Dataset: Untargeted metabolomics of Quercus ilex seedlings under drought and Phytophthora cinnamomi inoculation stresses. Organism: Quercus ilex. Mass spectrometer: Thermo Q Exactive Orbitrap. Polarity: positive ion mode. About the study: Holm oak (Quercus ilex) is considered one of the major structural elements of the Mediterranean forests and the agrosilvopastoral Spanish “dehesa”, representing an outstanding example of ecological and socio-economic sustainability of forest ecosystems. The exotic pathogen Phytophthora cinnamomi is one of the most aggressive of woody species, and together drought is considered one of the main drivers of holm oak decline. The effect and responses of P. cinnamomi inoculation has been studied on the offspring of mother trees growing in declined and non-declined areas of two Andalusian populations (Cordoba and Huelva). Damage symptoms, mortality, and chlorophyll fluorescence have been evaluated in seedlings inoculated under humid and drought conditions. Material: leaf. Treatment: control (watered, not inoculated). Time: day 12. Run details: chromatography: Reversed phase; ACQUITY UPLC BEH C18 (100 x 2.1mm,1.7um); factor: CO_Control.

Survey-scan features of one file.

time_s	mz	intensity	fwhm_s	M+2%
277	137.059	5.0e6	3	-
277	129.054	3.1e6	3	-
277	183.101	2.1e6	3	-
278	302.196	6.2e6	3	-
278	165.091	5.1e6	3	-
278	134.996	4.6e6	8	-
278	535.251	2.3e6	2	-
278	353.156	1.9e6	3	-
278	274.164	1.9e6	2	-
278	133.065	1.7e6	3	-
278	359.169	2.5e6	3	-
278	123.044	1.9e6	4	-
278	203.067	1.5e6	3	-
278	215.125	2.0e6	3	-
279	209.114	7.1e6	5	-
279	213.112	6.3e6	3	-
279	437.141	3.9e6	3	-
279	258.170	2.7e6	3	-
279	235.094	2.6e6	3	-
279	407.262	1.9e6	3	-
279	147.044	8.7e6	2	-
279	505.188	7.8e6	3	-
279	126.091	7.2e6	3	-
279	309.096	4.1e6	3	-
279	129.054	3.0e6	7	-
279	473.199	1.5e6	3	-
280	449.162	1.2e7	3	3
280	445.170	4.5e6	3	-
280	462.196	2.1e6	3	-
280	530.212	1.9e6	3	-
280	407.144	1.6e6	3	-
280	363.143	8.4e6	3	-
280	565.188	6.1e6	3	5
280	250.201	1.9e6	3	-
280	381.153	1.5e6	4	-
280	163.075	8.5e6	3	-
280	131.049	5.0e6	3	-
280	362.123	3.7e6	3	-
280	394.231	2.4e6	2	-
280	560.233	2.1e6	3	-
280	503.209	7.8e6	3	-
280	149.096	4.2e6	4	-
280	135.117	3.3e6	5	-
280	393.209	2.9e6	3	-
280	161.132	2.5e6	3	-
280	163.111	2.1e6	4	-
280	388.253	2.0e6	3	-
280	123.080	1.5e6	4	-
281	563.172	2.9e6	3	-
281	119.085	1.7e6	5	-
281	227.164	5.4e6	3	-
281	225.109	3.2e6	3	-
281	185.117	3.2e6	3	-
281	295.115	3.0e6	3	-
281	195.099	2.7e6	2	-
281	273.133	2.7e6	3	-
281	429.209	2.5e6	3	-
281	173.117	1.6e6	3	-
281	197.081	4.3e6	3	-
281	155.106	2.0e6	3	-
281	487.191	1.6e6	3	-
282	325.139	2.0e6	3	-
282	373.146	1.7e6	3	-
282	267.156	9.6e6	3	-
282	231.065	5.8e6	3	-
282	549.193	4.5e6	3	-
282	191.143	3.9e6	3	-
282	265.143	3.8e6	3	-
282	377.145	2.1e6	2	-
282	427.157	2.0e6	2	-
282	165.054	9.3e6	3	-
282	151.111	3.9e6	3	-
282	358.149	3.4e6	3	-
282	167.143	3.0e6	3	-
282	262.201	2.9e6	3	-
282	356.254	1.6e6	4	-
283	287.148	1.2e7	4	-
283	404.227	9.7e6	3	4
283	123.117	8.9e6	3	-
283	211.130	7.9e6	3	-
283	239.164	7.4e6	3	-
283	145.101	3.7e6	3	-
283	171.116	3.0e6	3	-
283	369.190	2.8e6	5	-
283	121.101	2.5e6	4	-
283	466.227	2.3e6	3	-
283	633.107	1.7e6	3	-
283	153.127	1.0e7	3	-
283	432.258	5.7e6	3	-
283	147.116	5.3e6	3	-
283	458.222	3.3e6	2	-
283	440.112	2.6e6	3	-
283	406.174	2.4e6	2	-
283	441.196	2.1e6	3	23
283	425.141	1.7e6	4	-
283	303.013	1.4e7	3	3
283	449.162	8.2e6	3	5
283	87.080	6.0e6	205	-
283	465.065	4.0e6	3	-
283	213.077	3.6e6	3	-
283	486.253	2.0e6	2	-
283	203.127	1.7e6	3	-
283	222.083	1.6e6	3	-
283	423.186	1.5e6	3	-
284	206.081	5.6e6	3	-
284	390.115	5.9e6	3	-
284	385.160	4.5e6	3	24
284	408.258	3.8e6	3	-
285	223.096	2.1e6	3	-
285	413.214	6.5e6	3	-
285	263.088	3.2e6	3	-
285	371.167	2.9e6	5	-
285	507.240	2.1e6	2	-
285	241.107	1.5e6	3	-
285	467.151	8.4e6	3	-
285	507.204	2.7e6	3	-
286	401.159	2.7e6	3	-
286	409.110	2.8e6	2	-
286	373.182	2.4e6	3	-
287	407.144	4.9e6	3	-
287	390.139	9.1e6	3	3
287	355.102	7.2e6	3	-
287	109.065	2.0e6	4	-
287	315.070	1.5e6	3	-
287	453.196	1.1e7	3	4
287	373.112	7.7e6	3	4
287	335.133	5.1e6	3	-
287	145.085	3.0e6	3	-
287	345.144	2.9e6	3	-
287	563.172	2.7e6	3	-
287	255.080	5.6e6	3	-
287	516.264	4.7e6	3	-
287	129.054	4.0e6	3	-
287	309.117	2.6e6	3	-
288	417.172	1.2e7	3	3
288	412.217	7.8e6	3	-
288	317.138	3.1e6	3	-
288	509.163	1.5e6	4	-
288	443.096	9.5e6	3	5
288	123.044	3.0e6	4	-
288	273.075	2.3e6	3	-
288	465.079	1.6e6	3	-
288	419.151	5.5e6	2	-
288	197.117	4.0e6	3	-
288	481.227	1.5e6	3	-
289	209.114	1.2e7	3	-
289	303.013	4.6e6	3	-
289	131.049	2.4e6	7	-
289	503.209	2.3e6	3	-
289	365.159	2.8e6	3	-
289	184.096	1.5e6	2	-
289	409.183	1.4e7	3	3
290	325.139	2.1e6	2	-
290	413.214	1.6e6	3	-
290	149.096	4.5e6	3	-
290	549.193	2.6e6	4	-
290	498.364	2.5e6	3	-
290	422.107	2.3e6	3	-
290	467.152	2.1e6	3	-
290	329.159	1.9e6	3	-
290	521.183	1.9e6	3	-
291	431.096	3.0e6	3	-
291	252.086	2.6e6	3	-
291	137.096	4.6e6	3	-
291	272.185	2.0e6	3	-
291	497.162	1.7e6	4	-
291	209.153	1.2e7	3	-
291	411.198	1.1e7	2	-
291	207.062	4.8e6	2	-
291	209.117	3.4e6	2	-
291	225.148	3.2e6	7	-
291	191.143	2.3e6	3	-
291	340.102	2.3e6	3	-
291	387.201	2.1e6	3	-
291	123.080	1.8e6	3	-
291	207.099	1.7e6	3	-
291	437.141	1.7e6	3	-
291	406.243	1.6e6	2	-
291	371.206	1.5e6	3	-
292	463.178	1.4e7	4	5
292	211.169	7.0e6	3	-
292	441.196	1.6e6	4	-
292	219.101	2.4e6	3	-
292	429.209	1.8e6	3	-
292	395.169	1.5e6	2	-
292	193.086	1.3e7	3	-
292	405.172	1.1e7	3	2
292	409.110	1.1e7	3	3
292	404.154	7.0e6	3	3
292	369.117	5.6e6	3	-
292	211.096	4.5e6	3	-
292	406.112	2.3e6	3	-
292	579.204	1.8e6	3	-
293	371.167	7.1e6	4	-
293	593.164	3.2e6	3	8
293	439.157	8.4e6	3	-
293	434.201	6.6e6	3	9
293	492.183	2.6e6	3	-
293	211.130	2.2e6	5	-
293	309.117	2.0e6	3	-
294	184.096	3.6e6	2	-
294	311.148	1.9e6	3	-
294	557.183	1.4e6	3	-
294	473.198	6.5e6	3	-
294	135.117	6.3e6	4	-
294	503.209	2.7e6	3	-
294	373.183	2.2e6	3	-
294	485.198	1.5e6	3	-
294	390.130	2.5e6	3	-
294	475.090	1.8e6	3	-
294	239.088	1.7e6	2	-
295	223.094	4.1e6	3	-
295	165.091	2.1e6	4	-
295	127.111	1.9e6	3	-
295	609.214	1.8e6	3	-
295	187.132	1.8e6	3	-
295	605.219	3.5e6	2	-
295	267.122	3.3e6	2	-
295	600.264	1.9e6	2	-
295	265.141	1.6e6	5	-
295	137.096	9.1e6	3	-
295	109.101	9.0e6	3	-
295	355.211	6.0e6	2	-
295	155.106	5.8e6	3	-
295	408.258	5.0e6	2	-
295	373.221	4.6e6	2	-
295	227.164	3.9e6	4	-
295	305.065	2.8e6	3	-
295	119.085	2.6e6	3	-
295	436.290	2.4e6	2	-
295	414.197	1.9e6	2	-
295	583.453	1.9e6	2	-
296	303.133	6.1e6	3	-
296	292.230	2.5e6	3	-
296	437.235	2.0e6	2	-
296	167.070	1.9e6	6	-
296	107.049	1.8e6	4	-
296	432.280	1.6e6	2	-
296	475.184	1.5e6	3	23
296	209.153	1.3e7	3	-
296	307.115	5.2e6	2	-
296	422.144	4.1e6	2	-
296	249.146	3.7e6	2	-
296	285.133	1.5e6	3	-
296	235.094	1.1e7	2	-
296	195.101	1.9e6	3	-
296	267.156	1.6e6	3	-
297	179.070	2.5e6	6	-
297	95.085	2.4e6	4	-
297	355.172	4.9e6	3	-
297	153.127	4.3e6	3	-
297	165.054	2.2e6	3	-
297	350.217	1.6e6	3	-
297	475.120	3.9e6	2	-
298	365.134	1.3e7	3	3
298	114.091	4.9e6	3	-
298	491.173	2.2e6	3	-
298	381.151	2.1e6	3	-
298	260.233	1.6e6	3	-
298	387.116	1.5e6	2	-
298	359.169	7.5e6	3	-
298	531.204	4.3e6	2	9
298	499.144	1.6e6	3	-
298	151.111	1.2e7	4	-
298	181.086	3.8e6	3	-
298	213.073	1.5e6	3	-
299	123.117	6.2e6	4	-
299	428.176	3.5e6	3	-
299	145.086	3.3e6	4	-
299	271.085	1.5e6	4	-
299	227.125	1.5e6	3	-
299	395.131	3.2e6	3	-
299	475.214	1.5e6	4	-
299	219.100	6.0e6	4	-
299	515.186	3.5e6	3	6
299	242.175	2.8e6	3	-
299	359.075	1.9e6	3	-
299	537.168	1.6e6	3	-
299	335.123	1.5e6	3	-
299	317.113	1.4e6	3	-
300	414.196	2.7e6	3	-
300	257.101	4.9e6	10	-
300	210.110	3.3e6	3	-
300	297.094	3.0e6	12	-
300	170.117	2.2e6	3	-
300	587.194	2.0e6	3	-
300	147.044	4.5e6	3	-
300	425.141	2.9e6	3	-
300	295.165	1.7e6	3	-
300	309.096	1.7e6	3	-
301	133.101	1.2e7	5	-
301	437.141	8.7e6	3	4
301	457.203	1.9e6	3	-
301	232.190	1.8e6	5	-
301	487.214	6.5e6	3	-
301	551.186	2.3e6	3	-
301	291.097	6.8e6	3	-
301	465.232	2.6e6	3	-
301	313.079	2.4e6	3	-
302	267.156	2.2e6	3	-
302	185.117	2.2e6	4	-
302	441.196	1.8e6	3	-
302	477.193	4.6e6	3	-
302	194.115	4.5e6	4	-
302	345.144	1.9e6	3	-
302	211.096	1.6e6	4	-
302	172.133	7.1e6	5	-
302	436.123	1.6e6	3	-
303	226.141	3.7e6	5	-
303	187.133	1.9e6	7	-
303	417.151	1.7e6	5	-
303	136.989	1.7e6	167	-
303	273.075	4.0e6	3	-
303	466.243	1.5e6	2	-
303	557.183	6.1e6	3	-
303	443.167	4.8e6	3	-
303	251.161	2.5e6	3	-
303	371.167	6.7e6	8	-
303	267.122	6.5e6	3	-
303	193.158	6.3e6	3	-
303	175.148	2.6e6	3	-
303	427.193	1.9e6	3	-
303	211.169	1.6e6	2	-
303	438.212	1.6e6	2	-
303	317.102	1.5e6	3	-
304	481.097	6.4e6	3	-
304	137.096	4.8e6	3	-
304	473.169	4.7e6	3	-
304	434.274	3.6e6	3	-
304	213.112	3.3e6	3	-
304	332.206	3.0e6	2	-
304	442.128	2.6e6	3	-
304	303.013	1.9e6	3	-
304	319.044	1.8e6	3	-
304	517.225	1.5e6	3	-
304	167.070	1.4e6	7	-
304	153.091	6.2e6	3	-
304	371.206	5.7e6	2	-
304	505.131	4.9e6	2	-
304	121.101	4.9e6	3	-
304	173.132	3.6e6	3	-
304	487.193	2.3e6	3	-
304	163.148	2.2e6	3	-
304	353.195	1.8e6	3	-
304	125.096	1.7e6	3	-
304	477.157	1.7e6	3	-
304	475.194	1.5e6	3	-
304	107.085	6.9e6	3	-
304	113.059	5.6e6	3	6
304	613.357	4.0e6	2	-
304	127.075	2.8e6	5	-
304	111.080	2.6e6	3	-
304	105.070	2.1e6	3	-
305	119.085	9.5e6	3	-
305	123.080	7.8e6	3	-
305	270.206	6.5e6	3	-
305	179.143	6.4e6	3	-
305	449.289	5.9e6	2	-
305	165.127	5.8e6	3	-
305	510.233	3.7e6	3	-
305	227.164	2.9e6	3	-
305	151.148	1.8e6	3	-
305	182.117	1.6e6	3	-
305	85.065	1.6e6	3	-
305	427.173	1.5e6	3	-
305	169.049	1.2e7	3	-
305	95.085	6.9e6	3	-
305	515.188	5.4e6	3	10
305	315.070	4.3e6	3	-
305	249.146	4.1e6	2	-
305	147.117	3.9e6	3	-
305	193.086	3.8e6	5	-
305	463.195	3.5e6	2	-
305	239.164	3.2e6	3	-
305	501.136	3.0e6	3	-
305	165.091	2.9e6	4	-
305	523.191	2.4e6	3	-
305	171.138	1.5e6	5	-
305	211.130	4.4e6	3	-
305	496.180	2.0e6	3	-
305	461.162	1.5e6	2	-
306	331.128	2.8e6	3	-
306	493.188	2.5e6	2	-
306	535.141	1.9e6	2	-
306	151.075	1.9e6	4	-
306	433.131	1.0e7	2	-
306	428.176	2.8e6	3	-
306	263.089	2.2e6	3	-
306	321.118	1.7e6	3	-
307	191.091	6.1e6	3	-
307	208.118	5.3e6	3	-
307	131.070	3.6e6	3	-
307	129.054	3.1e6	18	-
307	258.133	3.1e6	2	-
307	207.102	1.7e6	3	-
307	479.153	1.6e6	5	-
307	286.164	1.5e6	3	-
307	167.034	1.4e6	2	-
307	441.196	6.8e6	3	4
307	335.133	4.2e6	3	-
